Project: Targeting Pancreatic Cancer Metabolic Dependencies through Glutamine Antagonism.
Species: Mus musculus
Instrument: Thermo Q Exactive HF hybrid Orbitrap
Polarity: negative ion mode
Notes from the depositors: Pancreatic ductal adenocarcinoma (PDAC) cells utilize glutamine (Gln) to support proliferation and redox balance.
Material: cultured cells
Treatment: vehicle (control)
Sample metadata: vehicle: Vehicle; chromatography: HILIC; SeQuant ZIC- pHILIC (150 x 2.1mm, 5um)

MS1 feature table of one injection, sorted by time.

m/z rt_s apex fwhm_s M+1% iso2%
77.027 657 4.5e4 17 - -
137.034 657 4.2e4 9 - -
135.028 657 4.2e4 9 - -
78.048 657 4.0e4 15 - -
329.123 657 4.0e4 39 - -
185.081 657 3.2e4 36 - -
306.099 657 3.1e4 11 - -
118.073 659 1.8e5 15 - -
154.096 659 1.8e5 13 - -
100.055 659 1.2e5 14 - -
78.014 659 7.9e4 17 - -
170.964 659 5.5e4 18 - -
245.094 659 3.1e4 11 - -
87.044 659 2.7e4 14 - -
121.914 660 8.4e4 6 - -
387.164 660 5.5e4 10 - -
89.041 660 4.8e4 10 - -
98.023 660 3.1e4 61 - -
496.158 662 6.5e4 16 - -
121.938 662 6.0e4 7 - -
114.901 662 3.3e4 13 - -
420.175 662 2.6e4 9 - -
540.052 663 1.0e5 16 - -
134.894 663 8.1e4 6 - -
221.031 663 5.7e4 16 - -
72.008 663 5.5e4 14 - -
121.937 663 5.4e4 4 - -
157.122 663 4.5e4 26 - -
176.009 663 4.1e4 15 - -
188.020 663 3.8e4 12 - -
212.020 663 3.0e4 14 - -
490.189 663 2.6e4 22 - -
118.026 664 1.3e5 12 - -
154.026 664 1.2e5 14 - -
94.962 664 8.6e4 13 - -
271.102 664 5.0e4 8 - -
114.055 664 3.4e4 23 - -
259.090 664 3.1e4 10 - -
341.149 664 2.8e4 9 - -
134.046 664 2.6e4 19 - -
662.099 665 9.0e4 11 21 -
121.936 665 5.2e4 11 - -
298.113 665 5.1e4 28 - -
165.978 665 4.9e4 19 - -
118.073 667 6.6e4 9 - -
152.042 667 2.7e4 11 - -
292.015 668 3.3e4 23 - -
766.105 669 9.2e4 16 - -
383.050 669 4.5e4 16 - -
254.697 669 4.5e4 15 - -
245.088 669 2.9e4 19 - -
139.983 670 9.5e4 6 - -
88.024 672 7.1e4 18 - -
185.054 672 5.4e4 18 - -
288.908 672 4.7e4 16 - -
121.893 672 3.7e4 10 - -
126.904 673 1.3e5 57 - -
163.111 673 7.1e4 11 - -
88.055 673 5.2e4 10 - -
166.014 673 3.9e4 18 - -
82.953 673 3.7e4 26 - -
175.061 674 2.8e4 14 - -
139.983 675 1.4e5 9 - -
286.911 675 1.2e5 16 - -
202.082 675 9.6e4 15 - -
127.982 675 4.6e4 15 - -
123.926 675 2.9e4 9 - -
91.037 675 2.8e4 10 - -
94.963 676 1.1e5 11 - -
121.937 676 3.6e4 18 - -
91.005 676 3.6e4 28 - -
215.091 676 3.5e4 11 - -
173.044 676 3.2e4 25 - -
206.046 676 3.1e4 18 - -
232.924 678 1.9e5 18 - -
121.916 678 4.8e4 13 - -
121.939 678 4.3e4 10 - -
123.876 678 3.6e4 26 - -
76.957 678 2.9e4 24 - -
224.802 678 2.9e4 28 - -
94.997 679 9.2e4 8 - -
113.023 679 8.7e4 13 - -
173.956 679 5.1e4 14 - -
168.049 679 4.3e4 29 - -
174.954 679 3.3e4 14 - -
223.797 681 8.0e4 138 - -
71.013 681 6.9e4 13 - -
78.015 681 4.0e4 9 - -
361.006 681 4.0e4 15 - -
170.020 681 3.9e4 15 - -
78.037 681 3.2e4 11 - -
127.896 682 1.2e5 56 - -
249.054 682 8.0e4 15 - -
179.055 682 5.2e4 22 - -
121.894 682 4.6e4 9 - -
85.028 682 4.5e4 22 - -
157.050 682 3.9e4 17 - -
406.901 682 2.6e4 18 - -
108.011 683 7.4e4 9 - -
169.097 683 4.3e4 35 - -
309.108 683 3.9e4 18 - -
175.060 683 3.4e4 38 - -
281.977 683 2.8e4 8 - -
191.019 684 6.8e4 15 - -
157.122 684 4.0e4 37 - -
166.092 684 3.6e4 12 - -
123.926 684 3.6e4 44 - -
78.037 684 3.5e4 7 - -
539.144 684 3.0e4 9 - -
806.589 684 2.6e4 48 - -
257.077 686 1.1e5 11 - -
350.039 686 8.8e4 20 - -
121.893 686 6.6e4 10 - -
196.028 686 5.3e4 12 - -
167.056 686 4.0e4 36 - -
78.026 686 3.5e4 17 - -
167.043 686 3.3e4 8 - -
374.093 686 3.0e4 9 - -
121.895 687 8.1e4 16 - -
221.800 687 6.9e4 68 - -
657.122 687 6.6e4 14 27 -
145.092 687 5.8e4 19 - -
78.026 687 4.8e4 8 - -
167.057 687 4.4e4 66 - -
344.031 687 4.1e4 23 - -
308.169 687 3.5e4 16 - -
679.103 687 2.7e4 10 - -
127.050 689 1.3e5 16 - -
121.939 689 8.5e4 14 - -
78.016 689 8.1e4 13 - -
121.916 689 5.8e4 10 - -
275.088 689 5.2e4 11 - -
78.038 689 5.1e4 10 - -
168.049 689 3.9e4 38 - -
145.030 689 3.9e4 15 - -
548.094 689 3.6e4 8 - -
111.019 689 3.3e4 34 - -
289.069 689 2.9e4 17 - -
121.928 689 2.8e4 11 - -
76.957 689 2.6e4 17 - -
94.963 690 1.2e5 16 - -
78.027 690 6.6e4 6 - -
143.044 690 5.9e4 11 - -
309.083 690 3.8e4 15 - -
199.170 690 2.6e4 36 - -
306.980 691 1.1e5 8 - -
121.004 691 1.1e5 8 14 -
78.039 691 9.3e4 5 - -
78.016 691 7.0e4 8 - -
121.053 691 6.5e4 9 - -
210.088 691 6.3e4 16 - -
487.669 691 6.1e4 14 - -
160.006 691 5.1e4 12 - -
307.241 691 4.5e4 13 - -
304.918 691 4.4e4 13 - -
157.049 691 4.2e4 78 - -
78.050 691 4.1e4 15 - -
78.966 691 3.0e4 27 - -
91.037 691 3.0e4 5 - -
458.178 691 2.9e4 12 - -
121.918 693 1.2e5 12 - -
304.814 693 9.2e4 12 - -
307.346 693 8.8e4 12 - -
78.027 693 7.6e4 9 - -
323.027 693 7.6e4 16 - -
377.001 693 6.8e4 19 - -
167.043 693 6.1e4 14 - -
228.098 693 5.8e4 12 - -
78.037 693 5.6e4 7 - -
116.071 693 3.4e4 11 - -
121.873 693 3.3e4 25 - -
115.039 693 3.1e4 25 - -
254.077 694 1.7e5 13 14 -
212.834 694 1.0e5 52 - -
299.024 694 8.9e4 16 - -
302.099 694 7.7e4 16 - -
78.039 694 6.6e4 9 - -
157.123 694 5.7e4 55 - -
179.045 694 4.7e4 13 - -
260.088 694 4.0e4 12 - -
307.717 694 3.0e4 16 - -
142.025 694 2.9e4 34 - -
129.539 694 2.9e4 19 - -
488.026 694 2.9e4 14 - -
304.447 694 2.8e4 12 - -
124.031 695 1.5e5 8 13 -
161.045 695 1.3e5 8 - -
121.896 695 7.6e4 15 - -
78.038 695 6.2e4 12 - -
89.042 695 6.2e4 71 - -
195.099 695 5.6e4 23 - -
165.978 695 5.5e4 31 - -
446.090 695 5.2e4 16 - -
143.045 695 5.2e4 16 - -
140.071 695 4.9e4 20 - -
114.900 695 4.3e4 44 - -
177.033 695 4.3e4 13 - -
216.829 695 4.1e4 32 - -
116.034 695 3.0e4 19 - -
143.106 695 2.8e4 28 - -
191.055 695 2.6e4 25 - -
121.916 697 1.2e5 5 - -
79.956 697 1.2e5 6 - -
121.938 697 9.4e4 11 - -
78.015 697 8.6e4 8 - -
487.660 697 5.6e4 9 - -
195.101 697 5.2e4 10 - -
341.107 697 4.7e4 13 - -
225.795 697 4.4e4 71 - -
195.002 697 4.3e4 16 - -
145.093 697 4.3e4 10 - -
77.968 697 3.6e4 51 - -
78.049 697 3.0e4 29 - -
135.539 697 2.8e4 16 - -
121.961 697 2.8e4 21 - -
453.071 698 1.8e5 15 - -
196.054 698 9.1e4 20 - -
107.933 698 6.6e4 12 - -
78.027 698 5.8e4 12 - -
173.045 698 4.3e4 39 - -
187.072 698 4.2e4 12 - -
169.097 698 4.0e4 37 - -
185.081 698 3.1e4 67 - -
121.924 698 2.9e4 13 - -
378.096 699 9.1e4 20 - -
121.940 699 8.4e4 8 - -
74.024 699 6.6e4 15 - -
329.124 699 4.2e4 29 - -
145.049 699 3.8e4 16 - -
142.025 699 3.6e4 24 - -
78.050 699 3.0e4 32 - -
129.054 699 2.7e4 12 - -
285.134 699 2.7e4 52 - -
214.832 700 9.2e4 227 - -
121.919 700 8.3e4 15 - -
78.039 700 6.8e4 6 - -
297.972 700 5.7e4 9 - -
431.250 700 4.1e4 11 - -
125.005 700 3.9e4 9 - -
112.984 700 3.6e4 13 - -
136.862 700 3.3e4 11 - -
578.086 700 2.8e4 12 - -
375.949 700 2.6e4 14 - -
114.935 702 1.6e5 75 - -
271.003 702 1.6e5 12 - -
94.996 702 1.1e5 16 - -
96.976 702 9.5e4 102 - -
161.056 702 7.1e4 13 - -
335.094 702 6.2e4 13 - -
466.122 702 3.4e4 11 - -
76.981 702 3.0e4 50 - -
154.946 703 7.8e4 11 - -
113.034 703 7.7e4 8 - -
487.671 703 4.6e4 13 - -
145.050 703 3.2e4 9 - -
454.076 703 3.0e4 15 - -
94.962 704 1.0e5 13 - -
475.053 704 5.1e4 16 - -
315.024 704 2.7e4 11 - -
78.028 706 4.7e4 17 - -
121.929 706 3.0e4 46 - -
112.984 706 2.9e4 22 - -
225.998 706 2.7e4 16 - -
295.093 707 1.4e5 15 15 -
293.042 707 1.2e5 11 - -
129.037 707 1.0e5 5 - -
121.942 707 6.6e4 5 - -
78.017 707 6.2e4 5 - -
320.010 707 2.8e4 7 - -
78.017 708 7.2e4 9 - -
102.036 708 6.1e4 15 - -
374.156 708 4.2e4 16 - -
121.897 708 4.2e4 10 - -
497.091 708 4.0e4 12 - -
208.019 708 3.5e4 19 - -
443.139 708 3.1e4 15 - -
148.045 708 3.0e4 13 - -
152.092 710 1.8e5 6 - -
128.060 710 1.7e5 6 - -
304.114 710 1.4e5 12 - -
321.094 710 1.4e5 12 - -
102.073 710 1.2e5 6 - -
121.940 710 9.0e4 9 - -
78.033 710 3.9e4 6 - -
121.928 710 3.5e4 8 - -
78.005 710 3.2e4 18 - -
335.074 710 3.1e4 12 - -
152.534 710 2.7e4 13 - -
175.024 710 2.7e4 30 - -
204.050 710 2.7e4 13 - -
121.941 711 8.4e4 16 - -
78.040 711 8.2e4 14 - -
121.896 711 7.8e4 9 - -
121.920 711 6.8e4 12 - -
146.463 711 5.2e4 17 - -
145.628 711 5.2e4 17 - -
357.132 711 5.1e4 15 - -
103.052 711 5.0e4 13 - -
133.051 711 3.4e4 16 - -
331.054 711 2.8e4 13 - -
78.016 713 8.9e4 12 - -
151.055 713 8.2e4 12 - -
78.027 713 5.6e4 9 - -
145.663 713 4.3e4 11 - -
146.428 713 4.3e4 13 - -
343.075 713 3.9e4 8 - -
359.043 713 3.8e4 10 - -
78.050 713 3.7e4 12 - -
121.962 713 3.2e4 8 - -
440.050 713 2.8e4 7 - -
470.141 713 2.6e4 12 - -
337.077 714 1.2e5 15 16 -
121.916 714 1.1e5 10 - -
337.062 714 1.0e5 12 11 -
121.893 714 8.7e4 5 - -
78.037 714 8.2e4 5 - -
280.019 714 7.9e4 11 - -
468.127 714 6.9e4 13 - -
487.663 714 4.8e4 15 - -
121.937 714 4.6e4 7 - -
423.029 714 3.7e4 24 - -
281.983 714 3.5e4 9 - -
121.873 714 3.0e4 15 - -
129.018 714 2.6e4 36 - -
266.939 715 1.2e5 12 - -
121.917 715 1.1e5 16 - -
152.024 715 9.5e4 15 - -
188.067 715 6.6e4 8 - -
129.031 715 6.1e4 15 - -
157.122 715 3.8e4 8 - -
247.093 715 3.6e4 12 - -
148.050 716 8.6e4 9 - -
78.039 716 7.6e4 11 - -
188.067 716 6.9e4 12 - -
121.895 716 6.8e4 9 - -
121.938 716 4.8e4 8 - -
78.945 716 4.3e4 17 - -
114.901 716 3.3e4 54 - -
206.069 718 4.2e4 13 - -
205.071 718 2.8e4 14 - -
218.066 719 1.6e5 20 10 -
195.999 719 6.2e4 99 - -
78.028 719 5.7e4 20 - -
351.093 719 4.6e4 8 - -
264.108 719 3.2e4 10 - -
94.963 720 1.0e5 22 - -
111.007 720 4.3e4 8 - -
301.064 720 4.2e4 7 - -
147.029 720 3.6e4 16 - -
152.011 720 2.8e4 11 - -
95.960 722 6.2e4 28 - -
241.011 722 5.3e4 15 - -
88.024 722 4.6e4 9 - -
116.934 722 4.4e4 7 - -
191.055 722 3.2e4 16 - -
84.008 722 3.1e4 68 - -
159.029 722 2.9e4 46 - -
88.054 723 5.3e4 6 - -
96.985 723 4.2e4 27 - -
80.964 725 1.1e5 16 - -
272.053 725 9.8e4 14 - -
78.039 725 6.6e4 13 - -
121.896 725 6.5e4 6 - -
91.005 725 3.4e4 25 - -
91.037 725 3.2e4 10 - -
133.013 725 3.1e4 23 - -
173.999 725 3.1e4 6 - -
213.992 725 3.0e4 7 - -
114.018 726 1.4e5 13 - -
119.016 726 1.3e5 13 - -
77.027 726 1.1e5 14 - -
91.049 726 8.8e4 14 - -
121.919 726 8.3e4 14 - -
78.018 726 6.5e4 6 - -
88.024 726 6.5e4 11 - -
78.041 726 6.4e4 6 - -
121.943 726 6.4e4 6 - -
96.951 726 4.5e4 27 - -
78.028 726 4.4e4 24 - -
487.676 726 4.4e4 15 - -
92.030 726 4.0e4 14 - -
121.918 728 9.2e4 15 - -
308.098 728 8.4e4 13 - -
119.029 728 7.1e4 8 - -
267.072 728 5.1e4 17 - -
159.022 728 4.7e4 15 - -
165.978 728 4.0e4 30 - -
130.049 728 3.4e4 14 - -
89.036 728 3.4e4 15 - -
78.050 728 2.9e4 12 - -
183.061 728 2.8e4 13 - -
123.926 728 2.6e4 18 - -
378.025 728 2.6e4 18 - -
287.049 729 8.9e4 11 - -
121.918 729 8.7e4 14 - -
292.059 729 8.0e4 11 - -
154.011 729 7.8e4 15 - -
78.016 729 6.5e4 17 - -
78.028 729 5.1e4 7 - -
121.897 729 4.7e4 10 - -
